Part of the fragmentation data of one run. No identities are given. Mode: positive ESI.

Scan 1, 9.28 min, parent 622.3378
```
562.3752 [100.0%],
604.4755 [32.1%],
563.2926 [18.7%],
561.7615 [17.5%],
605.3694 [17.3%],
506.3180 [11.7%],
603.5394 [9.8%],
503.2825 [9.4%],
613.2387 [8.7%],
341.2730 [6.5%],
587.4030 [6.2%],
340.2639 [5.9%],
613.9576 [5.6%],
481.4219 [5.5%],
184.0926 [4.9%],
492.2669 [4.9%],
459.2021 [4.4%],
519.3546 [4.2%]
```

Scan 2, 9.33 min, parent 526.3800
```
184.0731 [100.0%],
526.3776 [58.1%],
104.1066 [45.1%],
185.0769 [38.0%],
186.0773 [30.1%],
508.3658 [15.5%],
105.1099 [14.5%],
283.2623 [8.8%],
199.1330 [8.3%],
465.2407 [3.6%],
252.2280 [1.6%],
409.1983 [1.6%],
366.8979 [1.4%],
342.2019 [1.3%],
161.8012 [1.3%],
288.3238 [1.2%]
```

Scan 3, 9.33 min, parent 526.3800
```
508.3850 [100.0%],
507.4008 [46.8%],
184.0685 [26.2%],
509.4349 [12.1%],
185.0610 [8.6%],
186.1143 [5.3%],
506.4172 [4.5%],
465.2473 [2.1%],
283.2556 [1.6%],
199.1093 [1.2%],
466.3234 [1.2%]
```

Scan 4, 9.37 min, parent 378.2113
```
360.2864 [100.0%],
361.2338 [83.9%],
99.1196 [63.7%],
113.0574 [47.8%],
115.1393 [37.8%],
157.0927 [37.4%],
123.0370 [36.8%],
141.0765 [32.3%],
318.2402 [29.6%],
111.1416 [29.6%],
101.0422 [28.5%],
359.3824 [26.7%],
248.2528 [25.9%],
343.2368 [25.0%],
155.1687 [16.7%],
109.1186 [15.0%],
142.0630 [14.1%],
320.1901 [12.7%]
```

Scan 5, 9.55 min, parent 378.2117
```
360.3401 [100.0%],
361.2272 [93.1%],
99.0642 [89.8%],
157.0740 [56.9%],
343.2740 [49.1%],
97.0928 [47.4%],
113.0688 [47.1%],
248.2730 [43.1%],
111.1129 [41.4%],
115.1412 [40.5%],
359.3077 [36.9%],
141.1599 [36.3%],
320.2509 [31.5%],
142.1367 [21.4%],
289.2953 [19.6%],
315.2036 [18.4%],
318.2699 [18.4%],
109.1503 [16.6%]
```

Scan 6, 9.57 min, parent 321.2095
```
321.2061 [100.0%],
303.2235 [54.8%],
261.0588 [13.0%],
233.1374 [10.6%],
285.2191 [9.1%],
263.2384 [7.7%],
275.2073 [6.9%],
279.1522 [5.4%],
304.1465 [4.3%],
277.1819 [4.3%],
123.1321 [4.1%],
221.2058 [3.0%],
191.2030 [3.0%],
207.0794 [2.6%],
149.1785 [2.5%],
179.0948 [2.4%],
205.1926 [2.3%],
243.1825 [2.3%]
```

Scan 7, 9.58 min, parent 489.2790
```
109.1007 [100.0%],
123.0804 [96.7%],
123.0414 [91.3%],
133.0860 [84.4%],
431.2051 [71.0%],
445.3292 [70.3%],
123.1163 [69.3%],
121.0997 [64.2%],
95.0853 [61.6%],
255.1180 [59.9%],
269.1348 [59.3%],
401.3335 [55.8%],
283.1119 [52.9%],
427.3505 [52.5%],
195.1010 [49.3%],
321.2068 [49.2%],
139.0753 [47.9%],
317.1300 [44.3%]
```

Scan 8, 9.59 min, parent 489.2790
```
471.3633 [100.0%],
472.2869 [37.0%],
429.2301 [28.9%],
470.3770 [28.4%],
480.8147 [26.0%],
431.2580 [22.0%],
453.2550 [16.3%],
359.2467 [15.4%],
401.2571 [12.9%],
445.3101 [12.5%],
389.3594 [7.9%],
443.4649 [7.4%],
255.1664 [6.7%],
433.2882 [6.7%],
377.1769 [6.1%],
338.2599 [6.0%],
415.2523 [5.6%],
444.4500 [5.5%]
```

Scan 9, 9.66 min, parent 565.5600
```
283.3177 [100.0%],
282.3333 [57.1%],
284.2972 [55.2%],
547.4589 [8.3%],
548.5131 [6.6%],
505.3605 [4.5%],
266.2753 [4.2%],
267.2628 [2.9%],
265.2824 [2.5%],
435.4224 [2.2%],
248.2158 [1.7%],
509.2608 [1.6%],
507.3364 [1.6%],
477.4598 [1.5%],
249.2938 [1.3%],
519.4214 [1.3%],
351.3180 [1.2%],
465.3737 [1.2%]
```

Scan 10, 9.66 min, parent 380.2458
```
380.2469 [100.0%],
320.2257 [49.1%],
338.2364 [23.4%],
98.9750 [7.9%]
```

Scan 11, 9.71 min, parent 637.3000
```
356.2279 [100.0%],
581.3224 [66.3%],
393.1190 [30.1%],
525.2224 [10.1%],
337.0767 [7.8%],
469.1881 [6.9%],
619.3425 [6.1%],
601.5083 [5.0%],
577.3602 [4.4%],
449.2008 [3.7%],
413.1510 [3.1%],
356.8343 [3.0%],
363.3212 [2.9%]
```

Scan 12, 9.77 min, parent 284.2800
```
266.3311 [100.0%],
248.3118 [63.0%],
267.2824 [42.9%],
249.2896 [23.0%],
213.2153 [3.8%],
227.2406 [3.5%],
199.2258 [3.5%],
178.2199 [2.9%],
150.1856 [2.9%],
128.1231 [2.9%],
171.1606 [2.8%],
185.1696 [2.7%],
149.1745 [2.5%],
129.1266 [2.3%],
192.1992 [2.3%],
111.1169 [2.2%],
136.1172 [2.1%],
137.1044 [2.0%]
```

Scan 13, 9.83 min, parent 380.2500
```
380.2464 [100.0%],
320.2254 [27.9%],
338.2361 [12.6%],
321.2093 [4.5%],
98.9749 [1.8%],
268.1689 [1.1%],
324.2341 [0.6%],
320.1542 [0.6%],
362.2068 [0.5%]
```

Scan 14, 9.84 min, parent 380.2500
```
380.2493 [100.0%],
320.2195 [57.9%],
362.2592 [38.7%],
321.1604 [20.6%],
363.2289 [15.1%],
361.4135 [8.1%],
338.1935 [7.7%],
268.2981 [6.1%],
324.2141 [4.3%],
322.2087 [3.4%],
123.0402 [3.3%],
344.0436 [3.3%],
345.1382 [3.1%],
292.2337 [2.9%],
336.2713 [2.5%],
101.1246 [2.4%],
291.2139 [2.0%],
334.2990 [1.9%]
```

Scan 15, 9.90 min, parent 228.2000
```
211.1753 [100.0%],
193.1385 [94.1%],
175.1300 [43.4%],
210.2045 [21.3%],
151.1486 [3.5%],
95.0945 [3.3%],
129.1567 [2.3%],
170.1109 [2.2%],
169.0009 [1.6%],
127.1581 [1.5%],
133.1375 [1.4%],
141.0937 [1.2%],
135.0612 [1.1%],
147.1414 [1.1%],
155.1498 [1.0%]
```

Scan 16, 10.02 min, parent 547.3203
```
529.4788 [100.0%],
530.3521 [35.8%],
528.5762 [32.3%],
487.3179 [27.9%],
417.2701 [18.4%],
489.3111 [13.2%],
459.4099 [10.8%],
503.4629 [9.7%],
511.5274 [8.5%],
488.3560 [7.6%],
512.3581 [7.2%],
433.3591 [6.5%],
473.3545 [5.6%],
501.4915 [5.5%],
538.3389 [5.4%],
361.3085 [5.2%],
469.5358 [4.7%],
445.1297 [4.2%]
```

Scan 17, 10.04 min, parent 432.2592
```
415.4062 [100.0%],
416.3139 [58.8%],
414.3915 [11.9%],
321.0408 [11.1%],
397.3461 [10.4%],
375.2139 [9.9%],
387.3468 [8.8%],
373.2263 [8.0%],
405.3408 [7.5%],
313.2666 [7.2%],
322.9425 [6.9%],
312.3361 [6.5%],
275.2167 [6.2%],
303.1778 [5.2%],
123.1014 [5.1%],
376.0739 [4.4%],
398.2997 [4.3%],
289.1831 [4.2%]
```

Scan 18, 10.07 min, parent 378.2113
```
360.4065 [100.0%],
361.2630 [72.2%],
157.1768 [53.8%],
99.1236 [52.5%],
97.1112 [52.1%],
115.1439 [42.9%],
247.9911 [40.8%],
141.1418 [34.5%],
343.2420 [30.8%],
359.3925 [30.1%],
123.1023 [24.2%],
290.2521 [23.2%],
159.1987 [22.2%],
136.9937 [22.0%],
95.0975 [21.2%],
231.1605 [18.8%],
318.1545 [14.5%],
139.1556 [13.5%]
```

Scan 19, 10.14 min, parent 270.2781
```
252.1590 [100.0%],
253.2210 [52.2%],
210.1585 [12.9%],
228.2521 [11.9%],
224.2076 [10.0%],
196.2268 [7.2%],
228.9913 [6.9%],
212.2608 [6.8%],
172.1389 [6.7%],
206.1831 [6.1%],
109.1186 [5.0%],
208.2070 [5.0%],
128.0945 [4.9%],
182.2255 [4.9%],
154.1639 [4.7%],
225.1670 [4.7%],
178.2031 [4.7%],
164.1991 [4.6%]
```

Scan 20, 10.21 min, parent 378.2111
```
360.3697 [100.0%],
361.2156 [85.9%],
99.0960 [58.0%],
115.0692 [57.1%],
97.1275 [45.5%],
157.0314 [40.1%],
123.0971 [38.0%],
113.1428 [38.0%],
111.0600 [32.4%],
248.2379 [31.9%],
318.2087 [24.1%],
141.1116 [21.9%],
155.0499 [18.0%],
95.0967 [17.3%],
343.0724 [16.7%],
85.0941 [13.3%],
139.1032 [12.5%],
290.1449 [11.5%]
```

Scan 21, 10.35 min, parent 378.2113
```
360.3687 [100.0%],
361.2209 [58.2%],
99.0854 [44.1%],
115.0887 [41.5%],
157.1743 [37.7%],
248.2116 [30.2%],
101.1221 [28.9%],
318.3589 [20.0%],
359.3948 [18.7%],
343.3312 [17.5%],
231.2164 [12.9%],
125.1579 [12.4%],
137.0412 [11.2%],
171.2133 [11.0%],
274.3050 [9.9%],
289.2676 [9.5%],
317.6685 [9.1%],
219.1779 [8.6%]
```

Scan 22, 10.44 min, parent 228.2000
```
211.1931 [100.0%],
193.1617 [95.5%],
175.1850 [45.8%],
210.2011 [21.6%],
109.1442 [3.9%],
129.1008 [2.8%],
151.1538 [2.8%],
169.1614 [2.5%],
170.1264 [2.2%],
115.0924 [1.6%],
155.1918 [1.6%],
133.1390 [1.5%]
```

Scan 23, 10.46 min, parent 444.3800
```
427.2539 [100.0%],
426.3831 [32.1%],
311.3250 [26.7%],
409.3252 [21.7%],
399.3610 [8.2%],
386.2679 [7.4%],
325.3505 [7.1%],
384.1472 [6.9%],
381.2373 [6.2%],
367.0916 [5.9%],
385.2308 [4.4%],
123.0534 [4.0%],
283.3411 [3.8%],
255.2656 [3.8%],
324.3912 [3.3%],
313.2334 [3.2%],
436.0284 [2.9%],
309.2254 [2.8%]
```

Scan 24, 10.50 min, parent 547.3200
```
529.4969 [100.0%],
528.5977 [40.5%],
530.3961 [30.2%],
487.3450 [21.8%],
417.2988 [13.8%],
459.4232 [10.5%],
489.3527 [10.4%],
512.4146 [9.2%],
511.5371 [6.9%],
501.5194 [6.7%],
503.3907 [6.0%],
488.5189 [4.8%],
447.3806 [4.7%],
403.3985 [4.6%],
485.4436 [4.2%],
538.1951 [3.9%],
510.5213 [3.8%],
513.4091 [3.8%]
```

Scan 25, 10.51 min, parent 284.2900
```
266.1676 [100.0%],
267.1757 [67.1%],
248.2269 [27.0%],
249.2971 [23.2%],
238.1611 [13.8%],
226.1920 [11.8%],
239.2741 [7.8%],
242.1962 [7.2%],
225.1398 [6.1%],
206.0792 [5.7%],
196.2171 [5.1%],
247.2871 [5.1%],
200.1001 [4.8%],
134.1300 [4.7%],
150.1068 [4.6%],
224.2523 [4.5%],
228.2150 [4.1%],
186.1860 [4.0%]
```

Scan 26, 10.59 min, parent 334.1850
```
317.2496 [100.0%],
316.2101 [48.8%],
97.0474 [20.6%],
101.1179 [19.7%],
169.1183 [19.3%],
115.0396 [18.4%],
299.3085 [18.1%],
111.0805 [15.0%],
157.1473 [14.1%],
274.1911 [12.9%],
113.0627 [12.8%],
149.0808 [12.1%],
171.0742 [10.6%],
271.2414 [10.2%],
131.1743 [10.2%],
125.1364 [9.1%],
99.0727 [8.7%],
165.1985 [8.1%]
```

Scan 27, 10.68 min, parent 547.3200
```
529.4636 [100.0%],
530.3062 [38.2%],
528.5927 [28.5%],
487.2620 [16.2%],
511.5793 [15.1%],
417.2416 [11.2%],
512.3342 [10.5%],
489.3465 [8.6%],
459.3291 [7.4%],
433.3289 [5.6%],
515.3387 [4.8%],
357.2890 [4.7%],
488.3422 [4.7%],
123.1020 [4.5%],
471.3151 [4.3%],
473.3045 [4.2%],
503.5014 [4.1%],
428.4200 [3.9%]
```

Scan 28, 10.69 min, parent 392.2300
```
375.2478 [100.0%],
374.3163 [79.3%],
149.0369 [60.8%],
280.2066 [44.4%],
99.0532 [36.9%],
357.2003 [34.6%],
113.0431 [29.5%],
373.4569 [28.8%],
150.0109 [28.3%],
279.1927 [23.8%],
157.1916 [22.8%],
167.0818 [22.5%],
97.0651 [22.1%],
341.1897 [16.4%],
356.3144 [15.4%],
332.2563 [15.4%],
115.1208 [14.8%],
123.1288 [14.7%]
```

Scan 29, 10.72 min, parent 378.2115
```
360.3267 [100.0%],
361.3258 [57.7%],
99.0018 [49.6%],
157.0766 [38.0%],
97.1081 [32.2%],
113.1118 [29.9%],
248.2368 [28.7%],
343.2266 [27.3%],
111.0839 [25.7%],
115.1461 [23.6%],
123.0997 [21.4%],
359.3559 [19.9%],
141.1539 [17.8%],
318.2525 [14.9%],
320.2864 [13.6%],
95.0653 [13.6%],
159.1314 [12.0%],
319.2673 [11.2%]
```

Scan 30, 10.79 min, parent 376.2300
```
359.2054 [100.0%],
157.1555 [51.0%],
341.2049 [41.2%],
99.0511 [40.6%],
358.4171 [37.5%],
316.2415 [14.5%],
97.0875 [14.0%],
357.4286 [11.8%],
113.0400 [10.6%],
123.0827 [9.9%],
169.1509 [8.8%],
299.2667 [8.7%],
115.1387 [8.5%],
141.1330 [6.1%],
340.3442 [6.0%],
109.1274 [5.6%],
125.0747 [5.4%],
111.0853 [5.2%]
```

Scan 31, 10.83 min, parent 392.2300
```
375.2225 [100.0%],
374.3348 [76.3%],
149.0144 [68.5%],
280.1599 [47.8%],
113.0616 [30.2%],
373.3626 [28.2%],
279.1331 [26.7%],
357.1885 [25.4%],
150.0798 [23.5%],
99.0732 [22.3%],
262.1783 [19.6%],
157.0980 [18.1%],
167.0758 [15.5%],
115.1004 [14.2%],
332.2673 [12.8%],
341.1578 [9.9%],
195.2462 [9.6%],
127.1258 [9.2%]
```

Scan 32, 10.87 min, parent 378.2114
```
360.3034 [100.0%],
361.2647 [80.0%],
99.0828 [65.2%],
359.3458 [48.7%],
157.1294 [43.2%],
248.2231 [42.6%],
115.0740 [33.7%],
111.0720 [32.0%],
123.0865 [30.7%],
113.0886 [30.3%],
101.0796 [29.1%],
97.0523 [28.9%],
318.1581 [28.5%],
343.2414 [23.8%],
141.1129 [23.3%],
95.1173 [20.1%],
231.1811 [17.7%],
137.1602 [16.6%]
```

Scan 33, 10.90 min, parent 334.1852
```
317.1939 [100.0%],
316.2171 [42.2%],
299.3108 [25.0%],
171.1343 [24.7%],
97.1278 [21.2%],
101.1376 [19.9%],
99.1065 [18.9%],
109.1010 [15.0%],
149.1482 [12.8%],
123.1673 [12.7%],
157.0903 [12.4%],
167.1719 [12.1%],
113.1333 [12.0%],
115.1443 [11.8%],
298.2957 [9.8%],
141.1357 [5.8%],
111.0968 [5.5%],
276.2586 [5.3%]
```

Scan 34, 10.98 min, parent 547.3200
```
529.4683 [100.0%],
530.3250 [38.1%],
528.6489 [36.7%],
487.2851 [16.5%],
417.2205 [14.7%],
511.5564 [10.6%],
489.3754 [10.2%],
459.4236 [8.1%],
501.1418 [5.6%],
473.3417 [5.4%],
341.1347 [5.3%],
503.2321 [5.2%],
538.5612 [5.0%],
512.3427 [4.6%],
485.4296 [4.6%],
389.2666 [4.0%],
443.3028 [3.7%],
415.2347 [3.7%]
```

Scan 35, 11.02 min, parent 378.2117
```
360.2982 [100.0%],
361.2886 [76.2%],
99.0080 [75.3%],
343.2764 [40.1%],
157.1128 [36.1%],
248.1876 [32.9%],
123.0842 [32.2%],
115.1433 [29.6%],
318.2265 [28.6%],
111.0672 [24.5%],
141.1776 [22.9%],
359.3910 [21.8%],
101.1193 [20.2%],
342.1350 [18.1%],
290.3499 [14.3%],
171.1091 [12.2%],
195.2229 [11.6%],
155.1185 [11.4%]
```

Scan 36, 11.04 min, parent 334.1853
```
317.2919 [100.0%],
316.2302 [50.9%],
299.1461 [21.8%],
97.0554 [19.7%],
171.1689 [19.5%],
113.1375 [18.7%],
215.2366 [15.8%],
157.1484 [12.9%],
149.0569 [12.6%],
169.1778 [12.0%],
99.0673 [11.3%],
109.1355 [10.9%],
111.1137 [9.4%],
155.1604 [8.8%],
167.1873 [8.2%],
95.1332 [6.6%],
131.1460 [6.5%],
289.2213 [5.7%]
```

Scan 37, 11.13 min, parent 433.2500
```
415.3545 [100.0%],
416.2235 [53.9%],
313.2506 [24.8%],
414.6834 [17.0%],
321.0117 [13.1%],
373.2092 [12.2%],
397.3243 [11.4%],
345.2765 [10.9%],
311.3654 [10.4%],
312.2970 [10.0%],
375.3383 [9.8%],
392.4572 [7.4%],
123.1021 [7.3%],
389.1957 [7.0%],
387.4033 [6.6%],
319.2772 [6.2%],
323.0369 [6.0%],
303.2805 [5.6%]
```

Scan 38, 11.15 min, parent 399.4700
```
199.0726 [100.0%],
299.1615 [25.1%],
143.0103 [13.9%],
101.0957 [11.0%],
267.1201 [8.0%],
123.0415 [7.6%],
181.0833 [5.3%],
98.9838 [5.2%],
183.0622 [4.2%],
381.3153 [4.0%],
296.2942 [3.9%],
124.9995 [3.6%],
243.0991 [3.6%],
311.1477 [3.5%],
195.0990 [3.4%],
209.0784 [3.4%],
211.0940 [2.9%],
137.0573 [2.7%]
```

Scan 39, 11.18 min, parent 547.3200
```
529.4874 [100.0%],
528.5190 [29.7%],
530.4533 [20.6%],
487.3862 [18.6%],
417.2647 [15.8%],
489.3633 [13.3%],
511.4584 [13.0%],
459.4018 [11.9%],
503.4118 [7.4%],
512.3398 [6.1%],
488.5029 [5.1%],
485.4052 [4.7%],
357.3275 [4.7%],
473.3904 [4.5%],
471.3878 [4.0%],
415.2576 [3.9%],
501.3745 [3.6%],
389.3398 [3.5%]
```

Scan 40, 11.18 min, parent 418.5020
```
358.4447 [100.0%],
376.4555 [46.1%],
377.4590 [11.9%],
99.0434 [4.4%],
97.0645 [3.8%],
113.0594 [3.3%],
115.0749 [2.2%],
98.9747 [2.0%],
111.0802 [2.0%],
123.0798 [1.9%],
137.0956 [1.7%],
109.1008 [1.6%],
169.0859 [1.4%],
127.0951 [1.4%],
127.0758 [1.3%],
99.0799 [1.2%],
353.0084 [1.2%],
177.9714 [1.2%]
```

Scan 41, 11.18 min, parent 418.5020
```
401.2805 [100.0%],
400.3950 [24.8%],
383.3521 [17.1%],
341.1787 [13.0%],
157.1183 [8.4%],
355.2013 [7.4%],
373.0490 [6.3%],
113.1141 [5.3%],
97.1131 [5.2%],
288.1502 [5.0%],
139.1386 [4.7%],
360.2923 [4.3%],
382.4095 [4.2%],
299.3421 [4.2%],
179.1326 [3.9%],
375.4000 [3.8%],
195.1774 [3.8%],
305.2667 [3.6%]
```

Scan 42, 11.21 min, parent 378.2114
```
360.2786 [100.0%],
361.1882 [95.6%],
157.0554 [52.9%],
99.0535 [51.2%],
113.0410 [32.3%],
97.0927 [30.9%],
123.1177 [30.7%],
343.1571 [30.3%],
101.1028 [29.3%],
318.1460 [27.5%],
111.0950 [24.7%],
248.1902 [22.5%],
359.2766 [20.3%],
151.1597 [14.4%],
137.1504 [13.5%],
195.2071 [13.3%],
159.0699 [13.2%],
289.3149 [12.8%]
```

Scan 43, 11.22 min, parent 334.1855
```
317.1710 [100.0%],
316.1812 [68.8%],
101.0590 [31.8%],
99.0309 [28.5%],
169.1135 [22.2%],
171.0857 [19.1%],
299.1951 [18.9%],
113.1368 [17.3%],
115.1459 [17.2%],
157.1641 [14.9%],
109.1052 [14.9%],
149.1517 [14.5%],
215.1689 [14.5%],
123.0565 [11.8%],
274.3129 [10.8%],
111.0866 [10.2%],
267.2014 [10.2%],
155.1681 [10.1%]
```

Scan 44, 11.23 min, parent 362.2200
```
345.1699 [100.0%],
344.2556 [29.2%],
99.0464 [18.9%],
97.0886 [17.8%],
113.1390 [16.6%],
327.2313 [11.9%],
343.3880 [11.3%],
115.0508 [10.6%],
157.0317 [10.2%],
232.1841 [8.5%],
302.1704 [8.3%],
123.0712 [7.6%],
109.0577 [7.0%],
95.1014 [5.8%],
141.0454 [5.7%],
181.1694 [5.6%],
132.0488 [5.2%],
215.0266 [5.2%]
```

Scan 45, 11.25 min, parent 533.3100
```
515.4561 [100.0%],
524.8767 [29.4%],
473.3545 [28.8%],
516.3486 [25.4%],
514.6254 [25.3%],
497.3049 [24.2%],
403.3242 [15.9%],
475.3668 [15.2%],
445.3287 [12.6%],
498.3205 [12.4%],
459.3170 [12.1%],
471.2335 [10.5%],
487.4686 [10.1%],
489.2819 [9.0%],
433.2615 [9.0%],
419.3479 [7.7%],
457.2831 [7.0%],
389.4620 [5.6%]
```

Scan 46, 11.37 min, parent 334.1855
```
317.2558 [100.0%],
316.2418 [78.0%],
101.1049 [41.8%],
169.1359 [35.0%],
97.1221 [30.7%],
113.1336 [28.5%],
99.1292 [27.8%],
299.2362 [27.4%],
157.0917 [22.4%],
149.1045 [22.4%],
115.1076 [21.4%],
171.1361 [20.9%],
274.2770 [20.2%],
109.1126 [18.9%],
141.1340 [18.0%],
167.1546 [16.3%],
131.1497 [13.5%],
155.1267 [11.2%]
```

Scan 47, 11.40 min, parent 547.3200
```
529.4471 [100.0%],
530.3066 [32.7%],
528.6032 [27.7%],
487.1724 [24.0%],
489.3000 [14.1%],
417.2626 [13.6%],
511.3228 [10.7%],
503.3297 [9.5%],
512.3517 [7.0%],
459.3993 [6.7%],
501.4475 [5.4%],
447.3622 [5.3%],
361.3619 [4.6%],
485.4618 [4.5%],
443.3453 [4.4%],
471.2620 [4.3%],
357.3239 [4.1%],
473.2493 [4.1%]
```

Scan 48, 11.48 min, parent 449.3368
```
431.2270 [100.0%],
389.2336 [26.7%],
432.1917 [19.5%],
391.2823 [18.9%],
413.3400 [16.0%],
361.2894 [13.2%],
403.3526 [13.0%],
335.1919 [12.1%],
349.2553 [8.1%],
291.1359 [7.5%],
405.3274 [6.2%],
318.6945 [5.6%],
319.3565 [5.5%],
414.1353 [5.4%],
387.2926 [5.1%],
263.2278 [5.1%],
235.2321 [4.8%],
249.1891 [4.6%]
```

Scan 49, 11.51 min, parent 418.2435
```
401.2721 [100.0%],
402.2575 [37.1%],
363.1635 [24.1%],
359.2468 [19.5%],
195.1082 [19.1%],
383.2817 [17.3%],
331.3035 [12.9%],
275.2571 [11.7%],
361.1969 [9.4%],
373.4227 [9.1%],
127.0676 [8.7%],
123.0977 [8.2%],
375.3756 [7.6%],
400.2704 [7.4%],
377.3983 [7.4%],
293.2211 [7.3%],
384.2366 [7.2%],
410.6532 [6.9%]
```

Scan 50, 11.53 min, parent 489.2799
```
471.3910 [100.0%],
377.1487 [69.4%],
317.1090 [50.8%],
480.8461 [39.4%],
472.3448 [39.1%],
429.1734 [17.2%],
453.2748 [15.8%],
335.1105 [13.6%],
401.2931 [12.2%],
431.3386 [12.1%],
445.4269 [9.0%],
359.3037 [8.8%],
470.4052 [7.5%],
454.3502 [6.4%],
345.2438 [5.8%],
375.1888 [4.9%],
443.4059 [4.9%],
413.2337 [4.5%]
```

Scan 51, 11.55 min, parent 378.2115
```
361.2377 [100.0%],
360.2445 [89.1%],
99.0306 [68.7%],
115.0916 [49.0%],
97.0681 [43.5%],
359.3745 [34.8%],
248.2237 [30.0%],
157.1296 [27.1%],
141.1132 [25.5%],
343.2573 [25.0%],
123.1236 [24.6%],
318.1083 [22.2%],
342.2965 [19.6%],
111.0486 [18.9%],
195.0567 [17.5%],
290.2649 [17.2%],
155.1669 [13.9%],
117.0511 [13.9%]
```

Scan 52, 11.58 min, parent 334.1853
```
317.2386 [100.0%],
316.1622 [57.3%],
97.1324 [36.9%],
169.1686 [22.1%],
171.1599 [21.4%],
113.0650 [20.4%],
101.0509 [20.3%],
115.1297 [18.3%],
99.1073 [17.9%],
157.1022 [16.7%],
167.0965 [16.2%],
148.9740 [15.8%],
123.1373 [14.9%],
109.1118 [14.0%],
215.1407 [13.7%],
299.2316 [13.4%],
274.1358 [12.8%],
257.1562 [12.0%]
```

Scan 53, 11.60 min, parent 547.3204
```
529.4526 [100.0%],
530.3495 [30.9%],
528.5033 [27.3%],
489.2088 [16.3%],
487.2708 [13.8%],
417.2799 [13.4%],
459.5075 [10.8%],
511.4200 [9.2%],
512.3315 [7.5%],
538.6060 [6.7%],
501.3882 [6.1%],
458.8667 [6.1%],
503.4106 [5.0%],
403.3814 [4.6%],
473.3710 [4.4%],
447.3238 [4.0%],
343.3994 [3.7%],
471.3085 [3.7%]
```

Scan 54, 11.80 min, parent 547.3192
```
529.4784 [100.0%],
530.4230 [31.1%],
528.5406 [23.9%],
417.2957 [16.0%],
487.3019 [13.6%],
489.3939 [12.0%],
459.5227 [9.5%],
511.5165 [9.4%],
503.4122 [8.3%],
473.4134 [5.3%],
501.4873 [5.2%],
512.4258 [4.8%],
458.7460 [4.7%],
485.5286 [4.3%],
433.4045 [4.1%],
435.2859 [4.1%],
245.2110 [3.7%],
415.3818 [3.6%]
```

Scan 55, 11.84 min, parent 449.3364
```
431.3572 [100.0%],
449.3332 [75.0%],
389.3115 [26.3%],
432.3466 [22.8%],
335.2025 [17.5%],
391.2867 [15.1%],
361.2525 [14.4%],
403.4269 [14.0%],
413.3454 [13.4%],
405.3343 [11.4%],
319.2611 [10.0%],
263.2428 [9.6%],
291.3163 [8.8%],
414.2276 [7.4%],
407.2693 [7.4%],
277.1139 [7.0%],
390.2682 [6.9%],
235.1259 [6.5%]
```

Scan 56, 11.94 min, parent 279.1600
```
261.1996 [100.0%],
167.0310 [71.4%],
149.0411 [28.5%],
243.1936 [26.0%],
221.1726 [13.4%],
219.1534 [11.4%],
233.1694 [10.8%],
191.0844 [10.0%],
205.1032 [9.0%],
109.1061 [8.6%],
237.1906 [7.4%],
123.1155 [7.2%],
203.2062 [6.7%],
223.2180 [6.1%],
195.2181 [5.9%],
177.1793 [5.9%],
179.1908 [5.9%],
209.2528 [4.8%]
```

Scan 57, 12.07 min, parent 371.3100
```
259.1716 [100.0%],
129.0185 [38.7%],
147.0411 [32.0%],
241.1064 [27.7%],
355.1194 [24.4%],
353.2706 [16.4%],
111.0689 [8.7%],
311.2885 [5.8%],
283.1442 [5.0%],
258.2935 [3.8%],
268.2983 [3.8%],
325.2887 [2.9%],
133.1114 [2.6%],
177.1193 [2.4%],
259.7998 [2.3%],
239.1686 [2.0%],
101.0793 [1.9%],
335.2693 [1.9%]
```

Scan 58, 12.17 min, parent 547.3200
```
529.5264 [100.0%],
530.3846 [40.2%],
528.6968 [31.9%],
489.3251 [18.8%],
417.1884 [18.3%],
459.3445 [16.6%],
487.4322 [14.3%],
512.3690 [13.1%],
503.2802 [10.7%],
511.3725 [10.3%],
471.4195 [6.7%],
501.5030 [6.4%],
415.2651 [5.7%],
470.2953 [5.7%],
488.3849 [5.4%],
473.3337 [5.3%],
536.4342 [4.4%],
445.3181 [4.4%]
```

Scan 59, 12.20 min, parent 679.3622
```
661.3945 [100.0%],
619.2955 [47.4%],
662.4658 [45.4%],
549.3970 [40.8%],
591.4546 [17.9%],
621.5043 [14.4%],
491.3547 [14.3%],
475.3518 [11.1%],
633.4816 [11.0%],
374.9891 [10.2%],
449.3729 [9.7%],
391.1909 [9.5%],
635.3735 [9.4%],
603.3287 [9.2%],
447.4150 [9.2%],
521.1271 [8.9%],
377.2345 [8.5%],
565.4080 [8.1%]
```

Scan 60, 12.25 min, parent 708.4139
```
621.3793 [100.0%],
691.5456 [50.7%],
690.6263 [30.7%],
689.6440 [27.8%],
622.6068 [18.6%],
648.4643 [15.5%],
672.6058 [13.6%],
620.3674 [13.2%],
650.1125 [13.2%],
494.4272 [12.9%],
663.5231 [12.2%],
502.4305 [12.1%],
520.4938 [11.9%],
366.2610 [11.6%],
578.5078 [11.2%],
589.4830 [11.1%],
548.4761 [10.4%],
581.5873 [9.5%]
```

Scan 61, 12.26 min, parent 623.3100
```
623.3156 [100.0%],
434.1567 [87.3%],
433.1534 [59.0%],
435.1593 [12.2%],
147.1167 [10.4%],
244.9971 [10.1%],
377.0908 [9.7%],
378.0944 [8.9%],
148.1201 [5.2%],
566.2503 [4.5%],
295.1089 [4.5%],
321.0281 [4.5%],
296.1123 [4.2%],
239.0465 [3.7%],
189.1635 [3.4%],
510.1876 [3.0%],
190.1669 [2.8%],
223.0517 [2.7%]
```

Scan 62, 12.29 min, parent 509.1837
```
453.1283 [100.0%],
509.1767 [14.0%],
223.0183 [12.8%],
279.1127 [8.3%],
397.0464 [5.1%],
241.0702 [1.4%],
453.9647 [1.3%],
297.1202 [1.2%]
```

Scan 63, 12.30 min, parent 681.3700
```
622.4199 [100.0%],
621.3582 [58.8%],
663.6946 [26.1%],
662.8799 [23.4%],
551.3708 [22.3%],
672.8079 [16.6%],
639.3980 [12.6%],
623.5601 [12.6%],
583.4660 [9.6%],
593.1240 [9.4%],
645.5701 [8.2%],
495.2585 [8.0%],
409.3875 [7.8%],
549.4341 [7.5%],
309.3043 [7.0%],
367.3613 [6.9%],
607.4040 [6.8%],
493.4167 [6.7%]
```

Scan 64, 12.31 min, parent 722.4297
```
722.4388 [100.0%],
705.5316 [85.3%],
704.5123 [29.4%],
592.4287 [14.3%],
662.4552 [14.1%],
687.5648 [13.2%],
661.4073 [12.5%],
703.6992 [11.6%],
534.3112 [8.7%],
664.4358 [6.8%],
686.8058 [5.9%],
663.4464 [5.8%],
678.5673 [5.3%],
624.2849 [5.2%],
565.7702 [4.8%],
591.4114 [4.7%],
634.6014 [4.6%],
633.5549 [4.5%]
```

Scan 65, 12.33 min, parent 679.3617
```
662.5456 [100.0%],
661.2537 [49.6%],
435.3035 [38.2%],
619.5289 [36.5%],
563.2061 [29.4%],
453.3675 [27.6%],
621.2195 [23.4%],
605.5996 [23.3%],
519.2152 [19.9%],
534.3126 [17.7%],
436.3032 [16.4%],
387.3177 [16.2%],
367.3884 [16.1%],
626.5325 [15.9%],
591.3033 [15.5%],
527.5029 [15.0%],
439.9976 [14.9%],
507.3668 [14.6%]
```

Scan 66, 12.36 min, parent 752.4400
```
734.5439 [100.0%],
735.5255 [61.5%],
622.4056 [59.3%],
717.5627 [44.5%],
692.4504 [30.5%],
621.4359 [27.6%],
736.3992 [26.5%],
184.0727 [21.2%],
664.4642 [19.3%],
733.5695 [16.7%],
479.3311 [14.8%],
587.3924 [14.1%],
724.7600 [13.5%],
485.2040 [13.3%],
654.6275 [13.1%],
694.3312 [13.1%],
631.0596 [12.6%],
620.6827 [12.3%]
```

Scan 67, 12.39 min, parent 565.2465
```
509.1610 [100.0%],
335.1671 [16.5%],
271.2200 [10.5%],
547.3400 [7.6%],
279.0727 [5.8%],
453.1437 [5.4%],
215.1501 [4.3%],
241.2072 [3.7%],
548.4569 [3.0%],
243.1280 [2.2%],
159.1193 [1.5%],
223.1515 [1.4%]
```

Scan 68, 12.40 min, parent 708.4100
```
690.5976 [100.0%],
691.6386 [66.8%],
648.5326 [62.2%],
578.4631 [56.0%],
689.6381 [42.3%],
650.5463 [37.9%],
593.3608 [35.1%],
662.4729 [32.7%],
520.2549 [32.4%],
673.5321 [31.6%],
621.4358 [28.3%],
405.3878 [27.6%],
464.1976 [24.0%],
423.3068 [21.9%],
461.3780 [20.9%],
353.2734 [20.9%],
619.6068 [19.8%],
647.5293 [19.0%]
```

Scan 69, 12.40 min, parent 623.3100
```
623.3154 [100.0%],
434.1566 [75.3%],
433.1532 [52.5%],
435.1591 [15.3%],
147.1167 [11.5%],
244.9972 [10.7%],
377.0905 [9.1%],
378.0945 [8.3%],
148.1201 [5.4%],
295.1086 [5.1%],
321.0277 [4.6%],
296.1127 [4.1%],
566.2521 [4.0%],
189.1635 [3.4%],
190.1670 [3.1%],
239.0469 [3.0%],
322.0315 [2.9%],
223.0518 [2.3%]
```

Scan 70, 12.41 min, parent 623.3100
```
567.3600 [100.0%],
566.3708 [69.0%],
511.2790 [31.3%],
510.2827 [29.4%],
434.2450 [18.8%],
433.2063 [13.2%],
336.2523 [12.5%],
272.2516 [11.6%],
271.2661 [9.3%],
565.3940 [8.9%],
335.2203 [8.3%],
509.2355 [7.9%],
337.2745 [7.7%],
242.2508 [6.5%],
273.2460 [6.3%],
241.2222 [5.7%],
279.1871 [5.6%],
280.1984 [5.6%]
```

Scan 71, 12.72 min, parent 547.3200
```
529.4192 [100.0%],
530.4395 [52.7%],
528.6245 [39.7%],
417.2312 [25.2%],
487.2895 [25.1%],
489.2969 [16.0%],
511.3543 [14.3%],
538.6069 [9.4%],
459.3905 [9.2%],
501.3762 [9.2%],
503.3054 [8.6%],
512.3787 [8.4%],
471.3145 [7.4%],
374.2692 [7.2%],
123.0969 [7.2%],
485.3699 [6.6%],
237.1736 [5.8%],
433.2440 [5.3%]
```

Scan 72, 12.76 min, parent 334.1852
```
317.1557 [100.0%],
316.2791 [89.1%],
99.1309 [34.4%],
97.0960 [30.8%],
109.0524 [30.5%],
113.0586 [27.2%],
169.0403 [26.6%],
215.0598 [24.5%],
171.1203 [21.9%],
157.1736 [21.3%],
111.0777 [20.8%],
299.2403 [19.9%],
125.0237 [13.6%],
274.2798 [11.2%],
149.1147 [10.4%],
123.0847 [9.9%],
167.1549 [9.1%],
288.2198 [8.8%]
```

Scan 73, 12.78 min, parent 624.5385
```
467.3486 [100.0%],
327.1862 [60.2%],
607.4711 [24.6%],
273.2651 [11.0%],
221.1064 [7.1%],
177.0940 [6.7%],
133.0386 [6.3%],
283.1900 [4.9%],
606.5495 [4.5%],
466.4397 [3.7%],
265.1389 [2.7%],
239.1787 [2.6%],
423.3215 [2.5%],
141.0910 [2.4%],
229.2062 [2.2%],
309.1519 [2.2%],
589.4409 [1.8%],
223.1022 [1.6%]
```

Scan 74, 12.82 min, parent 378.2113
```
360.3503 [100.0%],
99.0406 [80.0%],
361.2160 [68.8%],
115.0717 [49.7%],
157.0959 [49.7%],
248.1597 [45.0%],
123.1539 [34.5%],
141.1276 [34.3%],
113.1177 [27.5%],
359.4281 [25.9%],
343.2693 [25.6%],
318.1883 [22.6%],
111.0844 [20.6%],
142.0944 [20.4%],
231.1812 [17.3%],
195.0852 [13.3%],
342.3767 [11.9%],
85.1190 [11.8%]
```

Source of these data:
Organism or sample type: Homo sapiens
Mass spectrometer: LTQ Velos ETD
Study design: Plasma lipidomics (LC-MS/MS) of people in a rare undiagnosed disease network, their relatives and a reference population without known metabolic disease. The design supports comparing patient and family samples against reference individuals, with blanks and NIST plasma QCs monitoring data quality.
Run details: clinical group: reference population, no known metabolic disease; method: LC-MS/MS lipidomics positive mode; material: blood plasma
Dataset: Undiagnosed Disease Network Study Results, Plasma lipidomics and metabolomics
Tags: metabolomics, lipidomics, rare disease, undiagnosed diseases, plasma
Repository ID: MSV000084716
